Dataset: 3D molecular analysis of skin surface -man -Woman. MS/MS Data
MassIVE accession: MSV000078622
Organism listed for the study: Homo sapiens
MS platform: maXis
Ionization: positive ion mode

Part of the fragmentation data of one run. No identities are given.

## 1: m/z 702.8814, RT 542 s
226.952:100 566.888:92 634.872:60 699.960:54 657.549:48 430.915:48 696.054:42 699.855:40 695.246:40 663.779:38

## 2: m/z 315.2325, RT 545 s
313.206:100 183.064:82 294.081:80 100.075:75 249.916:75 297.033:68 312.373:68 106.011:65 183.169:63 245.102:63

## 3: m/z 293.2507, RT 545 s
160.135:100 158.966:34 274.214:31 240.192:20 226.973:20 291.116:19 211.132:17 161.135:16 267.165:15 79.999:15

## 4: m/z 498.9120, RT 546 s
226.954:100 294.946:17 362.935:15 463.290:13 363.921:12 324.721:12 430.288:12 227.958:11 321.192:11 386.853:10

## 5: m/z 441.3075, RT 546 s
135.010:100 140.149:95 439.308:77 270.978:75 233.185:71 439.360:68 439.233:62 308.891:59 287.137:55 406.946:55

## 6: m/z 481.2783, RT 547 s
479.260:100 441.321:83 478.777:80 135.001:78 441.291:78 226.946:69 415.067:69 353.284:66 442.308:64 184.104:63

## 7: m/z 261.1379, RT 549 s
259.079:100 259.114:77 148.002:40 241.211:36 258.824:32 153.023:22

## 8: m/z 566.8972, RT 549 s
362.928:100 226.952:68 430.913:45 294.931:35 362.977:30 277.890:27 542.979:24 535.843:22 332.941:21 530.312:21

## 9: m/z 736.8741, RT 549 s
226.955:100 270.973:73 671.233:58 701.393:55 714.428:53 699.119:50 721.936:50 497.353:49 651.192:46 735.099:44

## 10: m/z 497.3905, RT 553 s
226.952:100 362.927:76 430.910:64 90.978:58 495.242:40 294.936:32 431.933:26 495.317:25 158.963:24 495.421:24

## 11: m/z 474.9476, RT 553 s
473.345:100 270.979:72 184.891:32 442.233:29 247.945:26 269.967:25 229.059:24 345.193:24 222.758:23 328.021:23

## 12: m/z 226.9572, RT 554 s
158.965:100 145.951:38 126.968:36 198.117:36 170.086:33 90.980:31 185.105:31 184.983:30 161.967:28 171.087:28
